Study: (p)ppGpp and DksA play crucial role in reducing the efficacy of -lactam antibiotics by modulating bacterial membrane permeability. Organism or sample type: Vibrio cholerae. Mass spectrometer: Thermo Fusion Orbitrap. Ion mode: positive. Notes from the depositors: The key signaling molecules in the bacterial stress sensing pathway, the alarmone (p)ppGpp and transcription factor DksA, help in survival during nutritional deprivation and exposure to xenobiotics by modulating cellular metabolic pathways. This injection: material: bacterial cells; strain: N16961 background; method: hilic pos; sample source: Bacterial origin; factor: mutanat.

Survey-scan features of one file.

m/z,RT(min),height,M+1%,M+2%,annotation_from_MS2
603.4036,0.87,7.1e5,34,-,
591.4034,0.87,2.1e5,-,-,
504.3241,0.90,5.4e6,31,5,
492.3241,0.90,1.4e6,30,5,
545.3506,0.90,1.4e6,34,6,
532.3551,0.90,5.7e5,22,12,
525.2532,0.90,5.6e5,33,6,
475.2974,0.90,4.8e5,31,-,
487.2974,0.90,3.6e5,32,-,
417.1264,0.90,2.4e5,-,-,
403.1107,0.90,2.3e5,20,17,
513.2532,0.90,1.6e5,36,-,
343.0743,0.90,1.2e5,-,-,
520.3553,0.90,1.0e5,-,-,
336.3109,0.93,2.2e5,19,-,
460.2940,0.93,2.1e5,-,-,
416.2678,0.93,1.7e5,19,-,
389.0950,0.93,1.5e5,19,18,
678.5072,0.93,1.3e5,37,-,
488.3253,0.93,1.3e5,20,-,
380.3372,0.93,1.2e5,-,-,
344.2255,0.93,1.2e5,-,-,
358.2411,0.93,1.2e5,-,-,
444.2992,0.93,9.4e4,-,-,
704.5225,0.93,9.3e4,45,-,
424.3634,0.93,9.3e4,-,-,
750.1884,0.93,9.1e4,41,-,
364.3422,0.93,8.7e4,28,-,
481.2234,0.93,7.8e4,-,-,
764.5437,0.96,1.1e6,46,-,PG 34:2; C40H75O10P [M+NH4]+
759.4574,0.96,4.1e5,44,-,
785.4730,0.96,2.5e5,43,-,
575.5036,0.96,2.2e5,39,-,
738.5284,0.99,1.8e6,43,11,PG 32:1; C38H73O10P [M+NH4]+
736.5125,0.99,7.4e5,46,-,PG 32:2; C38H71O10P [M+NH4]+
549.4880,0.99,5.1e5,38,8,
721.5018,0.99,2.1e5,46,10,C38H73O10P [M+H]+
547.4722,0.99,1.8e5,36,-,
757.4420,0.99,1.7e5,-,-,
710.4969,0.99,1.4e5,-,-,PG 30:1; C36H69O10P [M+NH4]+
711.4957,0.99,1.3e5,-,-,
583.3775,1.02,1.1e5,-,-,
502.3167,1.05,2.5e5,-,-,C29H44NO6+
523.2459,1.05,1.4e5,-,-,
512.5041,1.05,9.7e4,-,-,
434.3126,1.08,2.1e6,23,3,C23H40N5O3+
421.3173,1.08,7.0e5,22,4,
392.2551,1.08,5.2e5,-,-,
409.2811,1.08,3.9e5,20,-,C21H37N4O4+
398.2415,1.08,2.9e5,21,-,
449.3490,1.08,2.4e5,27,-,
427.2468,1.08,2.2e5,-,-,
408.3679,1.08,1.8e5,-,-,
809.5654,1.08,1.6e5,-,-,
393.3785,1.08,1.6e5,26,-,
407.3016,1.08,1.2e5,-,-,
393.3870,1.08,1.1e5,-,-,
393.7427,1.08,8.7e4,-,-,
796.5691,1.08,7.9e4,35,-,
393.2862,1.11,1.5e8,23,3,
376.2598,1.11,3.1e7,23,2,C21H34N3O3+
768.5382,1.11,2.3e7,47,11,
414.2157,1.11,6.0e6,-,-,
789.4672,1.11,3.8e6,46,11,
751.5115,1.11,2.3e6,45,11,
828.4195,1.11,1.6e6,48,15,
437.1935,1.11,5.8e5,28,-,
540.4469,1.11,4.5e5,32,-,
496.4207,1.11,4.1e5,34,-,
773.4935,1.11,4.1e5,49,-,
468.3897,1.11,3.5e5,29,-,
584.4732,1.11,3.3e5,-,-,
512.4156,1.11,3.3e5,29,-,
628.4994,1.11,3.2e5,34,-,C32H70NO10+
424.3638,1.11,3.1e5,24,-,
452.3944,1.11,2.8e5,26,-,
672.5258,1.11,2.3e5,44,-,
380.3370,1.11,2.2e5,24,-,
570.4576,1.11,2.1e5,-,-,
851.3976,1.11,2.0e5,58,-,
517.3500,1.11,1.9e5,-,-,
526.4314,1.11,1.8e5,-,-,
482.4048,1.11,1.8e5,-,-,
561.3767,1.11,1.7e5,-,-,
446.2534,1.11,1.6e5,28,-,
445.2931,1.11,1.6e5,-,-,
395.3659,1.11,1.6e5,-,-,
391.2227,1.11,1.6e5,-,-,
438.3794,1.11,1.6e5,-,-,
473.3239,1.11,1.5e5,-,-,
459.3085,1.11,1.3e5,-,-,
518.3113,1.11,1.2e5,-,-,
477.3432,1.11,1.0e5,-,-,
107.0856,1.11,9.8e4,-,-,
291.1938,1.11,9.2e4,-,-,
103.0174,1.11,9.0e4,-,-,
401.2675,1.11,8.4e4,-,-,
429.2285,1.11,8.4e4,-,-,
445.6364,1.11,8.3e4,-,-,
429.2971,1.11,7.7e4,-,-,
499.2688,1.11,7.6e4,-,-,
432.2383,1.14,1.1e8,26,4,
415.2118,1.14,6.8e7,27,4,
846.4421,1.14,2.0e7,53,16,
453.1675,1.14,1.5e7,26,7,
867.3711,1.14,5.2e6,50,16,
119.0856,1.14,1.8e6,9,-,
281.1384,1.14,1.5e6,17,-,C15H21O5+
397.2008,1.14,8.4e5,29,-,C24H29O5+
295.1177,1.14,8.3e5,16,-,C15H19O6+
135.0805,1.14,5.3e5,10,-,C9H11O+
556.4419,1.14,2.8e5,-,-,
600.4680,1.14,2.3e5,-,-,C30H66NO10+
434.6341,1.14,1.7e5,-,-,
716.5519,1.14,1.6e5,-,-,
489.3186,1.14,1.5e5,-,-,
644.4943,1.14,1.4e5,-,-,
688.5205,1.14,1.4e5,-,-,
614.4837,1.14,1.3e5,-,-,
658.5098,1.14,1.3e5,-,-,
516.2954,1.14,1.2e5,-,-,
412.9744,1.14,1.1e5,-,-,
702.5365,1.14,8.6e4,-,-,
760.5783,1.14,8.5e4,-,-,
517.2792,1.14,8.0e4,-,-,
272.2584,1.17,2.0e5,-,-,C16H34NO2+
488.3008,1.17,1.6e5,23,-,
526.3614,1.17,1.4e5,79,-,
316.2848,1.17,1.1e5,-,-,
732.5467,1.17,1.0e5,-,-,
244.2272,1.17,9.8e4,-,-,
473.2647,1.20,5.2e6,30,4,
460.2693,1.20,1.5e6,27,4,C26H38NO6+
511.3030,1.20,2.7e5,-,-,
493.2924,1.20,2.2e5,-,-,
311.2581,1.20,1.2e5,-,-,
506.2747,1.20,1.2e5,-,-,
448.2331,1.20,1.1e5,-,-,
549.2588,1.20,9.3e4,-,-,
238.0993,1.20,7.9e4,-,-,
384.7723,1.23,6.2e5,45,-,
485.2874,1.23,4.2e5,23,-,C22H46O9P+
467.2769,1.23,3.0e5,-,-,
483.2717,1.23,2.5e5,23,-,C22H43O9P [M+H]+
465.2613,1.23,1.7e5,25,-,
449.2665,1.23,9.7e4,-,-,
447.2013,1.23,8.6e4,-,-,
521.2277,1.23,7.9e4,-,-,
316.2120,1.25,8.5e5,17,-,C16H30NO5+
501.3533,1.25,1.8e5,-,-,
332.2795,1.28,1.1e5,-,-,
290.2691,1.31,9.2e6,17,-,C16H36NO3+
690.5070,1.31,1.8e6,42,-,
688.4911,1.31,1.8e6,40,-,
485.3585,1.31,1.7e6,28,5,
716.5223,1.31,1.4e6,43,8,PE 34:2; C39H74NO8P [M+H]+
243.1830,1.31,9.0e5,28,-,
272.2585,1.31,8.5e5,15,-,C16H34NO2+
300.2897,1.31,4.0e5,-,-,
351.2490,1.31,4.0e5,-,-,
662.4755,1.31,3.9e5,36,-,
399.3581,1.31,1.6e5,-,-,
585.3744,1.31,1.4e5,-,-,
262.0744,1.31,1.2e5,-,-,
754.4784,1.31,1.2e5,-,-,
258.2427,1.31,8.3e4,-,-,
274.2742,1.34,4.0e7,17,1,
304.3000,1.34,2.7e7,23,3,C21H38N [M]+
302.3055,1.34,7.5e6,20,-,
452.2774,1.34,7.4e6,22,3,LPE 16:1; C21H42NO7P [M+H]+
332.3313,1.34,7.2e6,25,3,C23H42N [M]+
318.3004,1.34,6.9e6,19,1,
480.3086,1.34,4.4e6,24,4,LPE 18:1; C23H46NO7P [M+H]+
454.2928,1.34,3.1e6,21,-,LPE 16:0; C21H44NO7P [M+H]+
330.3367,1.34,1.6e6,20,-,C20H44NO2+
346.3316,1.34,1.3e6,24,-,
426.2615,1.34,1.1e6,19,-,
490.2330,1.34,5.0e5,20,-,
374.3629,1.34,4.0e5,-,-,
356.3523,1.34,3.8e5,-,-,C22H46NO2+
518.2644,1.34,3.0e5,17,-,
306.2639,1.34,2.9e5,21,-,
521.3353,1.34,2.8e5,25,24,
256.2999,1.34,2.7e5,-,-,
372.2435,1.34,2.6e5,29,-,
334.2952,1.34,2.1e5,-,-,
362.3265,1.34,2.1e5,-,-,
356.2562,1.34,1.9e5,-,-,
286.3104,1.34,1.8e5,-,-,
492.2487,1.34,1.7e5,25,-,
258.2792,1.34,1.7e5,-,-,
424.2459,1.34,1.5e5,-,-,
364.2611,1.34,1.3e5,-,-,
476.3066,1.34,1.2e5,-,-,
244.2635,1.34,1.2e5,-,-,
288.2897,1.34,1.2e5,-,-,
650.3956,1.34,1.1e5,-,-,
504.3480,1.34,1.1e5,-,-,
344.2279,1.34,1.0e5,-,-,
432.2804,1.34,1.0e5,-,-,
